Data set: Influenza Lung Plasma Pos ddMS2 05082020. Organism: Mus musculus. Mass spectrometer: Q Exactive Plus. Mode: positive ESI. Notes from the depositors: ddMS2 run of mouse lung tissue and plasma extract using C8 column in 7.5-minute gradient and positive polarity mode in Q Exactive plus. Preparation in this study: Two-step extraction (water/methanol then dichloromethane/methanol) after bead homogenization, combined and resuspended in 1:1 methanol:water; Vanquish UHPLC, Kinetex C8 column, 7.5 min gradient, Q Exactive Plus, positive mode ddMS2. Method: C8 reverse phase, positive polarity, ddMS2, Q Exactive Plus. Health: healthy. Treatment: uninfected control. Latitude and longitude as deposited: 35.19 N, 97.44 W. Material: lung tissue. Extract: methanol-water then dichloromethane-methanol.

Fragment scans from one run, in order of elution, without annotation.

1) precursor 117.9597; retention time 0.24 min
58.066 93
59.074 100
72.081 3

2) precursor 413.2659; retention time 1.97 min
70.066 10
84.082 11
101.015 5
126.066 5
129.102 8
136.062 5
213.881 5
237.106 12
268.269 5
301.142 10
413.267 100

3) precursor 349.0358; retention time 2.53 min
67.062 3
79.055 3
93.071 7
95.086 6
105.071 4
109.066 5
119.086 8
121.065 6
125.940 3
145.101 4
153.041 6
349.037 100

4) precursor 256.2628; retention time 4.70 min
57.071 6
88.076 17
89.060 12
102.853 6
123.865 5
156.141 6
159.835 6
239.148 11
256.263 100

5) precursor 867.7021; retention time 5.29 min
67.055 10
69.071 6
71.086 5
81.070 8
83.086 6
86.097 4
93.070 5
95.086 10
184.075 8
317.209 14
689.761 4
772.347 4
782.300 4
867.703 100

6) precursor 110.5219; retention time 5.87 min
57.936 1
69.994 1
72.938 2
77.999 5
78.999 4
87.005 47
88.005 100
90.948 1
96.010 7
97.010 56
98.962 1
99.013 1
106.015 4

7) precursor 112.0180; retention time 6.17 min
56.966 1
70.943 8
79.997 4
88.005 6
88.953 3
89.003 100
97.010 3
98.008 62
100.014 2
101.011 2
107.013 4
112.018 3

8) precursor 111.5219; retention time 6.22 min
56.966 8
57.936 2
60.045 5
70.943 6
78.999 5
79.019 2
79.997 2
88.005 100
88.953 2
89.002 55
97.010 64
98.008 37
106.015 3
107.013 3

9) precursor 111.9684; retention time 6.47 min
56.966 1
59.931 1
70.943 24
79.997 4
84.081 1
88.005 8
88.953 8
89.003 100
97.010 7
98.008 68
100.015 1
107.013 7
111.969 4

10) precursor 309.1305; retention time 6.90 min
70.977 9
84.960 5
85.029 5
113.964 16
141.959 9
159.970 9
160.166 5
187.008 4
247.088 5
257.877 12
285.872 6
309.131 100
